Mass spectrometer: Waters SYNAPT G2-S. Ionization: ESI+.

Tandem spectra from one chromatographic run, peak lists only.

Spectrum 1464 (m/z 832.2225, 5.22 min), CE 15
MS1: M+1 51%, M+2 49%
832.233 / 26; 771.922 / 11; 716.521 / 10; 682.110 / 9; 668.098 / 9; 644.496 / 17; 572.466 / 14; 537.984 / 9; 415.022 / 9; 357.053 / 14; 356.069 / 16; 356.062 / 37; 355.063 / 100; 341.014 / 15; 341.005 / 12; 326.954 / 8; 288.229 / 11; 283.044 / 13; 282.046 / 20; 281.047 / 50; 281.039 / 10; 266.993 / 33; 225.037 / 8; 222.079 / 8; 221.079 / 46; 207.027 / 15; 73.047 / 10; 58.917 / 11

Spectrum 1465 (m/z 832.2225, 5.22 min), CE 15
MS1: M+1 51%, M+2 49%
832.221 / 50; 717.961 / 10; 617.783 / 8; 614.288 / 8; 604.944 / 7; 504.098 / 9; 503.090 / 7; 445.168 / 8; 429.080 / 7; 417.023 / 8; 400.981 / 7; 358.054 / 10; 357.060 / 13; 357.052 / 9; 356.062 / 41; 355.063 / 100; 342.008 / 16; 341.012 / 26; 327.956 / 11; 283.044 / 15; 281.044 / 46; 266.991 / 27; 265.013 / 10; 221.082 / 55; 207.030 / 23; 149.045 / 12; 147.061 / 8; 73.047 / 9

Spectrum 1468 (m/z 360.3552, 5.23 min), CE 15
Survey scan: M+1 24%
360.355 / 100; 269.301 / 13; 268.295 / 41; 92.056 / 1; 91.053 / 15

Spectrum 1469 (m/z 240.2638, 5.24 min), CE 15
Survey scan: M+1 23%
240.264 / 100; 173.107 / 10; 167.947 / 14; 167.060 / 11; 165.988 / 12; 156.022 / 5; 155.098 / 28; 151.032 / 6; 146.139 / 7; 140.991 / 8; 124.048 / 6; 112.882 / 6; 92.057 / 12; 63.018 / 20

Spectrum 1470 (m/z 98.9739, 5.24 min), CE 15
75.827 / 100; 67.855 / 68; 57.684 / 60

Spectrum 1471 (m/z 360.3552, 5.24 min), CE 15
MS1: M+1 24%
360.356 / 100; 269.298 / 10; 268.296 / 43; 92.057 / 2; 91.057 / 2; 91.053 / 9

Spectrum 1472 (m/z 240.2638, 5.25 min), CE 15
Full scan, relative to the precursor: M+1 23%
240.265 / 100; 224.113 / 5; 197.102 / 7; 179.976 / 5; 165.069 / 6; 145.099 / 8; 136.108 / 19; 134.094 / 5; 99.052 / 3; 59.965 / 8

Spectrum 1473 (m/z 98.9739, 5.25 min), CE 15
79.887 / 55; 76.400 / 100; 74.705 / 59

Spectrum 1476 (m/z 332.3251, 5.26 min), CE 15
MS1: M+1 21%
332.325 / 100; 241.267 / 7; 240.264 / 48; 91.053 / 20

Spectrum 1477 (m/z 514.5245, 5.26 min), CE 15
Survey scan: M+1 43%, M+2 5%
514.523 / 100; 509.555 / 2; 506.049 / 2; 502.084 / 2; 475.893 / 2; 453.117 / 1; 451.727 / 1; 427.980 / 2; 423.469 / 9; 422.463 / 34; 422.174 / 1; 401.702 / 2; 400.160 / 2; 391.433 / 1; 391.033 / 1; 362.807 / 2; 327.094 / 1; 268.295 / 3; 255.285 / 2; 241.264 / 2; 240.265 / 19; 238.250 / 2; 226.252 / 2; 92.057 / 1; 91.051 / 3; 59.067 / 1

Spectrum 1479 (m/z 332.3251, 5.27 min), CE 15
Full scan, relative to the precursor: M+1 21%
332.325 / 100; 241.268 / 8; 240.264 / 44; 91.053 / 18

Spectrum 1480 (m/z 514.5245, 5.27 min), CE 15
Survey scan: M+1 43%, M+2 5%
514.524 / 100; 512.284 / 1; 427.872 / 1; 425.471 / 2; 424.465 / 2; 423.466 / 22; 422.461 / 42; 377.077 / 1; 347.156 / 1; 297.805 / 1; 282.312 / 1; 242.301 / 1; 242.275 / 2; 241.270 / 5; 240.265 / 20; 225.146 / 1; 213.238 / 1; 91.053 / 2

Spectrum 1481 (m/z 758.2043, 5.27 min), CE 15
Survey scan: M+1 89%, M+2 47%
758.208 / 26; 707.914 / 5; 703.617 / 5; 701.717 / 6; 505.094 / 8; 430.084 / 19; 417.022 / 7; 415.026 / 20; 356.060 / 7; 355.064 / 9; 343.004 / 8; 342.018 / 12; 342.009 / 7; 341.011 / 60; 339.137 / 5; 326.961 / 7; 299.058 / 5; 297.094 / 5; 283.044 / 8; 282.047 / 44; 281.046 / 100; 266.997 / 6; 222.084 / 7; 221.080 / 33; 207.029 / 19; 148.065 / 6; 147.066 / 11; 147.062 / 26

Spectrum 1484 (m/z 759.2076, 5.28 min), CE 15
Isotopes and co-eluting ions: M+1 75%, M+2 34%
759.203 / 9; 702.547 / 19; 503.093 / 12; 488.732 / 11; 429.086 / 16; 429.076 / 12; 416.030 / 14; 415.027 / 30; 357.064 / 10; 356.058 / 12; 355.061 / 26; 352.799 / 25; 341.011 / 62; 338.006 / 10; 326.959 / 19; 283.039 / 21; 282.042 / 24; 281.044 / 100; 266.991 / 12; 223.079 / 18; 221.079 / 50; 217.924 / 11; 208.033 / 19; 207.029 / 26; 162.808 / 11; 147.063 / 69; 119.065 / 12; 89.059 / 11

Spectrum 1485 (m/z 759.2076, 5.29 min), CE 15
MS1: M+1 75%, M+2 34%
759.205 / 25; 754.686 / 6; 503.090 / 6; 431.082 / 6; 431.066 / 5; 430.080 / 6; 429.082 / 15; 416.030 / 4; 415.029 / 9; 357.053 / 5; 355.068 / 6; 355.058 / 5; 344.007 / 5; 341.017 / 6; 341.008 / 19; 328.957 / 7; 327.956 / 5; 326.958 / 15; 284.040 / 7; 283.044 / 14; 282.048 / 19; 281.046 / 100; 266.997 / 4; 222.077 / 6; 221.081 / 17; 207.038 / 6; 207.029 / 18; 147.062 / 16

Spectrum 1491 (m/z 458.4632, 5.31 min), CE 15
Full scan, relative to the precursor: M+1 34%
458.463 / 100; 449.451 / 1; 443.848 / 2; 421.831 / 4; 414.310 / 2; 400.236 / 3; 393.256 / 2; 369.409 / 2; 367.405 / 29; 366.403 / 26; 366.393 / 9; 364.840 / 2; 364.384 / 1; 342.879 / 1; 341.008 / 2; 334.919 / 2; 314.268 / 2; 293.096 / 1; 282.311 / 3; 259.118 / 1; 251.762 / 1; 213.237 / 9; 212.233 / 24; 199.223 / 1; 198.219 / 3; 192.240 / 4; 184.119 / 1; 57.895 / 2

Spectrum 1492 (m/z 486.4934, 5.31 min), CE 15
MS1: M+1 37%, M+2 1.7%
486.492 / 100; 470.352 / 2; 452.155 / 5; 443.418 / 2; 423.974 / 2; 419.410 / 2; 397.220 / 2; 395.437 / 15; 394.432 / 44; 370.806 / 2; 365.142 / 2; 341.217 / 2; 340.886 / 2; 293.829 / 2; 271.154 / 2; 241.265 / 3; 240.263 / 6; 231.042 / 3; 212.234 / 15; 174.905 / 2; 146.006 / 2

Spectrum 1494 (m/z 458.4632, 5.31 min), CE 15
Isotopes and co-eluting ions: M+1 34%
458.461 / 100; 418.140 / 3; 402.087 / 3; 367.408 / 22; 366.403 / 72; 366.204 / 3; 349.653 / 3; 338.116 / 3; 272.281 / 2; 239.252 / 4; 212.231 / 19; 198.215 / 4; 92.055 / 4; 91.055 / 7; 57.029 / 2

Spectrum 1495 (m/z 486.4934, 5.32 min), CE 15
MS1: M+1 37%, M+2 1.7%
486.494 / 100; 421.948 / 3; 395.440 / 12; 394.431 / 67; 327.245 / 3; 261.131 / 4; 240.266 / 10; 240.256 / 6; 226.245 / 4; 212.235 / 8; 212.230 / 9; 176.138 / 2; 156.077 / 3; 91.052 / 2

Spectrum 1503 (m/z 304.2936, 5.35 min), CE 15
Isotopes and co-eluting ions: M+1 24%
304.294 / 100; 301.979 / 2; 256.262 / 2; 249.908 / 2; 248.980 / 3; 239.795 / 2; 213.234 / 3; 212.234 / 49; 210.243 / 2; 187.081 / 2; 158.097 / 2; 97.862 / 2; 92.057 / 3; 91.053 / 31; 59.905 / 1

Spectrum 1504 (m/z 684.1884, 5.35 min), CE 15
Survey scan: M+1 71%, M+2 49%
684.189 / 60; 661.504 / 17; 626.203 / 21; 554.833 / 15; 431.078 / 30; 430.080 / 60; 429.088 / 31; 429.078 / 58; 423.376 / 19; 385.713 / 16; 356.062 / 16; 355.062 / 58; 343.006 / 42; 342.020 / 16; 342.008 / 55; 341.018 / 44; 341.011 / 100; 325.980 / 17; 282.047 / 17; 281.049 / 43; 266.993 / 54; 228.030 / 15; 222.087 / 17; 221.081 / 61; 210.902 / 19; 208.028 / 20; 147.063 / 29; 73.046 / 25

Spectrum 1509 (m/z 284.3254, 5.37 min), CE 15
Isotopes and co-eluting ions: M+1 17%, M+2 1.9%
284.326 / 100; 268.969 / 4; 266.994 / 7; 246.936 / 3; 233.903 / 5; 225.083 / 7; 224.199 / 6; 221.271 / 6; 219.213 / 4; 214.844 / 4; 203.189 / 4; 197.882 / 5; 195.066 / 5; 187.124 / 5; 154.869 / 5; 154.086 / 4; 125.058 / 8; 111.889 / 4; 101.136 / 6; 100.128 / 12; 100.097 / 7; 98.060 / 4; 94.009 / 3; 84.042 / 4; 83.033 / 6; 74.926 / 3; 71.033 / 11; 54.932 / 3

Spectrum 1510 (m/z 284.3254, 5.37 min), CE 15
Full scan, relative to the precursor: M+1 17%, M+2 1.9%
284.325 / 100; 275.738 / 3; 260.801 / 2; 243.072 / 3; 237.911 / 7; 230.949 / 4; 205.014 / 9; 204.983 / 4; 199.118 / 2; 194.118 / 6; 187.873 / 3; 181.163 / 6; 174.155 / 3; 167.071 / 2; 166.081 / 5; 157.173 / 3; 145.093 / 8; 134.041 / 8; 116.928 / 7; 50.947 / 3

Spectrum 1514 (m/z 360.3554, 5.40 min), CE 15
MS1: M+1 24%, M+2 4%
360.356 / 100; 337.324 / 1; 269.299 / 10; 268.295 / 40; 195.087 / 1; 92.057 / 4; 91.053 / 16

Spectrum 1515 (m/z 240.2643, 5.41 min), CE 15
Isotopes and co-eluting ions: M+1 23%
240.264 / 100; 230.063 / 3; 226.245 / 2; 212.042 / 2; 195.015 / 2; 193.170 / 5; 180.169 / 2; 172.101 / 4; 156.962 / 7; 153.050 / 4; 147.873 / 5; 136.974 / 5; 135.075 / 3; 100.937 / 7; 98.976 / 3; 95.084 / 3; 77.030 / 3; 72.080 / 2; 64.016 / 3

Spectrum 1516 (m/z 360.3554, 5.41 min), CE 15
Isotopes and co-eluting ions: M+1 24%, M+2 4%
360.355 / 100; 269.306 / 3; 269.299 / 12; 268.296 / 66; 91.053 / 16

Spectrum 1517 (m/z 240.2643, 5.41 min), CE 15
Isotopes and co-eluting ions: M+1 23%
240.265 / 100; 231.010 / 11; 225.115 / 23; 194.010 / 12; 173.106 / 23; 140.965 / 11; 139.057 / 29; 129.067 / 5; 116.050 / 16; 106.071 / 8

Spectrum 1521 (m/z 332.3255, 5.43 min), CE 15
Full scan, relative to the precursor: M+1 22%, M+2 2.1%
332.325 / 100; 241.268 / 8; 240.264 / 45; 91.053 / 19

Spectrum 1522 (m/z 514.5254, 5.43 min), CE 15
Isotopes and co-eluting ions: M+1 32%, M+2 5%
514.524 / 100; 498.777 / 1; 496.137 / 2; 424.474 / 2; 424.464 / 3; 423.465 / 9; 422.466 / 39; 422.457 / 13; 404.155 / 1; 377.215 / 1; 373.129 / 1; 347.148 / 2; 336.826 / 1; 332.773 / 1; 296.322 / 2; 268.296 / 2; 259.140 / 2; 241.271 / 4; 240.265 / 27; 226.250 / 3; 212.235 / 3; 204.117 / 2; 182.188 / 3; 119.082 / 3

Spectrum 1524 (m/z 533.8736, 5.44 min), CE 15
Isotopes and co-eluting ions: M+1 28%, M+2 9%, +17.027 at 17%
504.090 / 11; 497.919 / 12; 493.943 / 20; 492.409 / 28; 482.221 / 11; 475.214 / 16; 472.276 / 29; 397.752 / 12; 352.143 / 14; 327.963 / 19; 326.963 / 26; 324.974 / 13; 288.060 / 17; 283.039 / 30; 282.044 / 22; 281.049 / 82; 281.042 / 83; 266.990 / 18; 265.078 / 18; 265.016 / 11; 258.893 / 29; 248.082 / 13; 223.063 / 13; 221.078 / 10; 149.043 / 12; 148.062 / 11; 147.064 / 100; 73.047 / 29
